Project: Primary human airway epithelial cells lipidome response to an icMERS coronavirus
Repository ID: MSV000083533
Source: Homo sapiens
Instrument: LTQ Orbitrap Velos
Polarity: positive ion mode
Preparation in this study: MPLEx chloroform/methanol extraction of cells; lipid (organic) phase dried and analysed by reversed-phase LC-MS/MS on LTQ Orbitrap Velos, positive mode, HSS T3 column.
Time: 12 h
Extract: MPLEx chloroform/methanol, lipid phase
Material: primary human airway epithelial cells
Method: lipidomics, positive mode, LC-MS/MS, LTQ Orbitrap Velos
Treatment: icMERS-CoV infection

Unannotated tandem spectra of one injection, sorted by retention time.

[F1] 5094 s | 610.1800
strong (>30%): 355.0703
medium (5-30%): 149.0450 167.0557 221.0845 239.0951 281.0515 285.0099 299.0620 400.9853 415.0367 418.9958 591.6646
weak (<5%): 225.0436 266.9990 296.3315 297.3347 344.9764 352.3932 353.3972 489.0558

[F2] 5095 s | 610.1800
strong (>30%): 355.1139
medium (5-30%): 371.1825 591.8892 593.3890
weak (<5%): 221.0988 281.0417 550.2490 577.1739 592.6860

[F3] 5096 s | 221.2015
strong (>30%): 179.1402 203.1075
medium (5-30%): 119.0577 123.0863 137.0449 143.1079 146.9408 161.1323 163.1778 164.1400 165.0948 175.1364 177.0229 185.0977 188.8872 192.9413 204.0856
weak (<5%): 84.9184 117.1082 145.1207 150.1974 178.2270

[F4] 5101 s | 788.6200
strong (>30%): 184.0628 603.6735
medium (5-30%): 184.9709 703.3430 729.8818 769.9960 770.8591 771.7771
weak (<5%): 186.1311 441.8349 484.3936 504.5100 552.6600 701.8458 716.8802 728.5488 730.8385 753.2007

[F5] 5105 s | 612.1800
strong (>30%): 355.0701 356.0706 357.0677
medium (5-30%): 149.0449 167.0559 221.0844 222.0859 223.0815 239.0948 241.0921 281.0513 283.0488 285.0099 286.0099 287.0066 299.0624 300.0624 301.0589 402.9833 417.0337 420.9924
weak (<5%): 240.0953

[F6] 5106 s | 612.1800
strong (>30%): 355.0832 356.1144 357.1146
medium (5-30%): 373.0723 527.2830 552.3896 579.1769 593.8808 594.5482 595.3459
weak (<5%): 221.1198 223.1185 281.1529 283.1496 357.7686 371.1644 551.5668 553.5371 554.3699 567.9043

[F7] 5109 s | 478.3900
strong (>30%): 322.9150 419.8530
medium (5-30%): 304.9044 360.8391 418.8561
weak (<5%): 107.9673 263.9005 359.8395 437.8576

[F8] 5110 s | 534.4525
strong (>30%): 288.9095 300.9092 306.9199 318.9218 356.8494 415.8609 474.8717
medium (5-30%): 263.9017 265.2364 275.8998 296.3320 320.9193 347.9253 360.8429 372.8425 374.8529 390.8524 416.8604 433.8676 449.8727 475.8718 492.8813

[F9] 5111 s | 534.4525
strong (>30%): 516.5020 517.4894
medium (5-30%): 197.0948 338.0553 371.3803 385.4272 403.2691 416.0095 417.1411 433.9875 435.2754 449.3897 450.4672 473.4561 475.7620 476.3798 489.3659 491.6573 492.7469 498.3673 499.2515 526.0426

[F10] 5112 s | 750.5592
strong (>30%): 707.6578 732.7589
medium (5-30%): 386.9937 390.3448 412.2771 563.5337 604.6489 609.6332 626.7173 627.5549 652.8258 660.4843 674.5465 687.4943 690.6499 691.8711 692.6842 706.7018 708.7103 715.6473 732.0165 733.7837

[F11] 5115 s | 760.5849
strong (>30%): 184.0541
medium (5-30%): 184.7814 281.1666 505.2036 742.8005 743.7129
weak (<5%): 282.0552 283.1342 429.2489 430.2320 431.1094 503.2590 504.3683 547.5772 700.2018 701.0239 702.7024 741.8978

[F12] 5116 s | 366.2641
strong (>30%): 306.2773 348.4032 349.3788
medium (5-30%): 112.1448 183.0816 198.2317 235.1263 267.2011 279.2669 280.2274 281.2255 296.3015 307.1060 308.2045 309.2148 321.2346 322.2123 323.1266 330.3840 331.3095 338.2307 357.0198

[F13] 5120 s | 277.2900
strong (>30%): 132.1158 146.1193
medium (5-30%): 259.2434
weak (<5%): 203.1551 217.0968 235.1559 260.2171

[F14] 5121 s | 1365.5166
strong (>30%): 1348.5349
medium (5-30%): 441.7141 568.7100 598.6118 686.8729 770.5462 771.7858 856.9170 987.1862 1010.6228 1106.7332 1130.8105 1134.3207 1150.1514 1247.2034 1255.2543 1261.6437 1279.4559 1290.4313 1306.5773 1307.8364 1339.2578

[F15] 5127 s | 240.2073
strong (>30%): 100.1252 181.1768
medium (5-30%): 180.1938 222.1518
weak (<5%): 114.1419 141.1869 182.0232 198.2301 223.1127

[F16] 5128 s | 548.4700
strong (>30%): 475.5119 488.3513 489.2515 530.4990 531.4457 532.1473
medium (5-30%): 305.2534 417.6931 447.5082 460.6552 471.3054 472.3764 474.4014 490.3004 492.4157 502.9445 504.3913 506.5250 512.4766 513.5273 518.7322 539.3369

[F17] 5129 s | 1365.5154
strong (>30%): 1179.8698 1182.3993 1321.5494 1347.4642
medium (5-30%): 369.1406 650.4702 743.6729 871.9583 878.0129 883.8665 1045.7861 1063.9226 1109.6321 1185.0490 1206.6002 1221.6455 1265.4458 1304.6056 1306.4512 1319.3611 1323.6102 1348.2043

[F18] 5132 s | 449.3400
strong (>30%): 141.1499 290.2108 291.1799 389.1972 431.3379
medium (5-30%): 142.1153 149.1278 179.1837 289.1047 305.3156 307.0812 308.2741 309.2812 345.6732 361.2726 367.3186 390.3638 391.4229 393.3893 420.2279 432.0768 433.1756

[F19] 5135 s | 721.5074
strong (>30%): 184.0016 595.4315 606.7271 661.5387 702.9393 703.7904 704.7416
medium (5-30%): 483.2226 596.5095 597.7295 609.3415 623.6172 633.4882 645.4058 647.4352 659.8184 660.6479 662.5927 663.5526 677.7395 679.5876 689.6771

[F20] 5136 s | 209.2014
strong (>30%): 149.0440 167.1415 191.0888
medium (5-30%): 181.1582
weak (<5%): 113.0771 120.9557 150.0844 151.1837 163.1367 173.1766 192.0395

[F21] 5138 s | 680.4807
strong (>30%): 620.3772 662.5507 663.5051
medium (5-30%): 441.2539 568.4102 577.3038 579.5073 595.3615 596.2499 605.5654 606.5532 618.5280 621.2505 622.5900 623.3468 624.5955 636.5244 638.5076 644.8445 645.6852 650.7580 664.4108

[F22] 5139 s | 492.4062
strong (>30%): 447.3593 474.3904 475.4453
medium (5-30%): 393.0010 405.4248 406.9155 411.2732 418.3581 430.0154 432.0626 433.0885 434.3282 435.3583 449.4543 450.5237 457.3435 483.2724 483.9784
weak (<5%): 415.2303 431.3003 451.3209 456.4391

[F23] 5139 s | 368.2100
strong (>30%): 132.1382
weak (<5%): 138.9589 238.1365 350.3326

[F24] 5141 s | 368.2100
strong (>30%): 132.0541 308.1572 350.2329 351.1847
medium (5-30%): 198.1399 242.3004 257.2583 265.1999 268.2730 280.2392 283.2589 291.2238 292.1898 295.7553 309.1791 310.2458 322.2782 323.3011 324.2102 325.3176 326.2203 349.2593

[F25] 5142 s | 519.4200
strong (>30%): 501.4631
medium (5-30%): 281.0194 333.3558 357.2622 387.4285 403.2888 419.3398 434.2453 458.7540 459.3571 460.2815 461.3458 475.3824 477.3857 484.4818 487.3979 502.4109 503.2760 511.0119
weak (<5%): 435.1121 448.3011 497.5170

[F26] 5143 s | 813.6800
strong (>30%): 184.0423 795.7848
medium (5-30%): 185.1581 208.0662 539.8649 606.7316 627.7612 628.7899 725.5352 726.6425 728.8557 752.0010 753.9484 754.7841 755.6412 769.7965 796.9476
weak (<5%): 463.5307 493.4330 728.0876 771.7701 804.9989

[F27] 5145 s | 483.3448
strong (>30%): 423.2798 465.2842 466.2977
medium (5-30%): 227.0952 329.2556 343.3355 355.3046 380.2981 395.2499 398.0427 399.1383 422.4138 424.3146 425.2607 426.2102 438.1285 439.2633 440.2427 441.3784 442.0588 447.2877 475.0105

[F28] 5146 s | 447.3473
strong (>30%): 141.1058 289.1420
medium (5-30%): 85.0915 99.1341 307.2121 431.1717
weak (<5%): 141.8757 149.0140 290.0138 429.3777

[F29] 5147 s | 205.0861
strong (>30%): 93.8713 100.9529 106.8930 134.8479 153.0266 170.0647

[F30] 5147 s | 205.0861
strong (>30%): 149.0806 187.0721 188.1357
medium (5-30%): 100.0613 130.1564 143.9721 158.1440 164.1598 177.2129
weak (<5%): 114.0924

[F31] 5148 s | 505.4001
strong (>30%): 445.3377 487.4085 496.9586
medium (5-30%): 237.2375 282.1276 283.1434 343.2364 357.2660 373.1769 387.3047 403.2353 417.2371 429.2927 431.3052 444.0058 446.3695 447.3727 461.3735 462.3396 463.3766 488.4347 489.1446

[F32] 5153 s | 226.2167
strong (>30%): 166.0867 167.1128
medium (5-30%): 100.0756 141.1710 150.1617 167.9450 184.2224 208.1470 209.2158
weak (<5%): 122.1538 138.9363 154.1891 155.2046 165.1237 169.1238 182.2052 185.1156 194.2445 198.1152

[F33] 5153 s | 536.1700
strong (>30%): 149.0451 281.0515 299.0622 415.0371 476.8708
medium (5-30%): 167.0556 221.0846 223.0640 239.0952 320.9198 341.0184 344.9769 359.0289 417.8576 451.8625 503.1078
weak (<5%): 297.0832 302.9093 322.9156 358.8455 433.8518 434.8599

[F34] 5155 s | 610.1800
strong (>30%): 355.0703
medium (5-30%): 149.0450 221.0845 239.0950 281.0515 285.0099 299.0620 400.9851 415.0368 418.9957
weak (<5%): 167.0556 344.9761 489.0566

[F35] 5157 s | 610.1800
strong (>30%): 355.0934
medium (5-30%): 281.0189 371.1792 577.3107 591.7735 592.8712
weak (<5%): 221.0551

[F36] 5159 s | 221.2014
strong (>30%): 203.1856
medium (5-30%): 104.0289 147.1109 161.1438 163.2044 175.1755 179.1750 185.1322 194.1492
weak (<5%): 80.9767 123.0748 127.0855 165.1203 184.2007 189.0053 192.2132 204.1862

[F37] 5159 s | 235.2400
strong (>30%): 118.1228
medium (5-30%): 193.0205
weak (<5%): 105.0336 132.9629 156.9992 179.1059 207.0801 217.1955 235.2437

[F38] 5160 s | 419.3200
strong (>30%): 360.8391
medium (5-30%): 117.0700 149.0235
weak (<5%): 123.0414 140.1043 335.8318 359.8326 377.8360 378.8512

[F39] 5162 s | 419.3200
strong (>30%): 127.1137 275.1819 293.1397 401.4220
medium (5-30%): 85.1219 148.9763 221.2758 261.1805 289.3445 297.2345 345.3974 359.2708 360.1153 361.2250 376.2364 377.2034 402.4193
weak (<5%): 193.1863 265.2773 343.1921 375.2184 387.3694

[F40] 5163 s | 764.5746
strong (>30%): 679.5820 705.6423 706.6586 728.7101 729.7286 746.7928 747.7474
medium (5-30%): 508.4606 579.4154 607.6156 619.4962 642.2169 646.5654 663.5288 676.7767 677.6903 690.7407 704.6210 714.3627 721.7057 723.4386 735.4655

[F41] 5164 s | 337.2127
strong (>30%): 277.2521 319.2326
medium (5-30%): 225.1707 237.1042 238.1725 241.2264 249.1999 279.2381 281.3090 293.1619 295.2380 301.2719 309.2913 320.2202
weak (<5%): 151.1632 163.1970 235.0079 247.1235 255.1436 275.2085 285.2434 302.2043

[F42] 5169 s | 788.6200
strong (>30%): 184.0447 603.6449
medium (5-30%): 185.0925 728.7368 769.9036 770.8119 771.6477
weak (<5%): 420.4920 504.5397 506.4174 524.6003 559.7198 700.7640 703.6990 729.6830 730.9940 736.5063 745.9026 753.7312

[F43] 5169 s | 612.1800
strong (>30%): 285.0100 355.0703 356.0705 357.0679
medium (5-30%): 149.0450 167.0556 221.0845 222.0857 223.0813 239.0948 241.0921 281.0520 283.0483 286.0098 287.0073 299.0620 300.0628 301.0588 346.9746 402.9827 417.0348 420.9933

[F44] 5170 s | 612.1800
strong (>30%): 355.1344 356.1532 357.1236
medium (5-30%): 552.2973 579.1302 593.6603 594.5480 595.4391
weak (<5%): 221.0856 223.2213 281.1384 282.1083 283.0601 357.9833 371.1376 373.1988 527.4233 553.7478 584.1996

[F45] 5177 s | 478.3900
strong (>30%): 322.9149 419.8530
medium (5-30%): 304.9039 360.8389 418.8571
weak (<5%): 263.9013 281.9128 359.8424 437.8610 478.3963

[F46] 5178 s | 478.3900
strong (>30%): 418.0971 419.1608 420.1668 460.4507 461.3439
medium (5-30%): 360.8330 362.1255 373.7247 393.0938 393.8756 404.3287 415.1604 421.1311 431.4444 432.4490 433.4033 434.2425 435.1030 436.3535 442.4475 443.3661 459.6962

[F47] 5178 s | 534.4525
strong (>30%): 288.9100 300.9102 306.9207 318.9231 356.8473 415.8620 433.8691 474.8731 492.8820
medium (5-30%): 263.9004 296.3305 302.9042 317.9052 320.9211 322.9161 360.8381 374.8561 380.9499 390.8585 416.8640 475.8767 493.8716

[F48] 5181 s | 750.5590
strong (>30%): 707.7114 732.8042
medium (5-30%): 387.0167 390.3817 412.3681 504.4440 609.7792 626.7346 652.6656 656.8130 663.5977 690.6970 706.7156 733.6466
weak (<5%): 459.4851 509.3884 648.3584 651.7114 669.1809 678.4851 684.1388 719.9651

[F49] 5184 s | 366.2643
strong (>30%): 306.1460 308.2441 324.3313 348.2114 349.3206
medium (5-30%): 212.2264 251.9746 264.2398 268.3381 279.1646 281.2274 282.1170 288.3563 293.2868 295.1241 305.2326 309.2303 320.2057 321.2710 323.6986 330.2039 331.1964

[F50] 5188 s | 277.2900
strong (>30%): 132.0907 146.1242
medium (5-30%): 259.2163
weak (<5%): 203.1358 219.1519 221.1741 231.2550 235.2096 236.0934 241.2578 260.0866

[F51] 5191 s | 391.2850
strong (>30%): 113.0934 148.9761 279.1505
medium (5-30%): 71.0783 166.9479 261.1244 373.2241
weak (<5%): 331.1286

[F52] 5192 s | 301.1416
strong (>30%): 283.2628
medium (5-30%): 171.1987 183.1095 197.2406 199.2146 213.0825 215.0991 223.1864 226.2301 241.2073 243.1288 245.1001 256.1662 257.0970 259.1776 269.3231 282.0148 284.2729
weak (<5%): 154.1687 189.1162 201.9781 267.1935

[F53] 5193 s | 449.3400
strong (>30%): 141.1088 142.1092 290.2188 291.2046 309.2882 389.2403 431.3569 432.3056
medium (5-30%): 289.3460 307.2092 308.2102 315.2221 331.0928 364.0053 385.2344 390.1949 391.2357 403.3487 406.2642 407.3029 430.6860 433.1502

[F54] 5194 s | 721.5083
strong (>30%): 184.1469 595.5213 661.5836 662.4955 703.0037 703.9390 705.6947
medium (5-30%): 597.6212 606.6934 622.4030 623.7143 633.2089 636.1141 647.4943 658.6112 660.9250 663.5020 676.9307 691.7000 698.7988 704.8052 712.3276

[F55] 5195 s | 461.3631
strong (>30%): 149.0235
medium (5-30%): 123.0417 146.1116 164.1346 183.0620 194.8125 239.7539 240.1131 244.1496 255.1207 269.1347 329.1551 380.3429 387.1833 461.3562
weak (<5%): 126.8896 177.0748 236.1434

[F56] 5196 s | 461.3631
strong (>30%): 141.1711 155.1009 289.1281 303.1776 443.3124
medium (5-30%): 99.0589 113.1363 148.9859 307.2187 321.1732 343.2223 401.3089 403.3655 444.1894 453.0290
weak (<5%): 255.1467 331.1779 375.9971 387.3188 405.3300 417.3101 419.3786

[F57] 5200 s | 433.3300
strong (>30%): 98.9844 210.9505
medium (5-30%): 208.9537 320.9198
weak (<5%): 149.0230 154.1202 212.9469 322.9178

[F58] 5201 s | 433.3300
strong (>30%): 275.1276 289.0981 320.9772 322.9716 415.4068
medium (5-30%): 127.1420 141.1654 149.0562 209.0627 211.0505 293.2906 307.2887 319.0238 321.9650 345.2320 373.2764 374.1454 389.3776 390.0432 391.1830 416.4118 425.3266

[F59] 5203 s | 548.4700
strong (>30%): 475.5617 488.1730 530.4899 531.4841
medium (5-30%): 379.2330 418.4482 435.3935 446.4188 459.2577 461.3685 462.9608 464.2515 471.4216 474.3056 476.9837 489.2015 490.2355 502.4559 505.2280 512.7227 515.3604 521.1582

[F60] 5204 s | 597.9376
strong (>30%): 513.2585 537.6852 539.5655 579.5372 580.5470 581.5659
medium (5-30%): 365.2584 423.4457 428.1379 465.4174 468.2539 469.4055 482.3851 495.5233 497.5432 509.3777 512.3091 514.2790 523.0767 538.6140 553.6314 582.3028
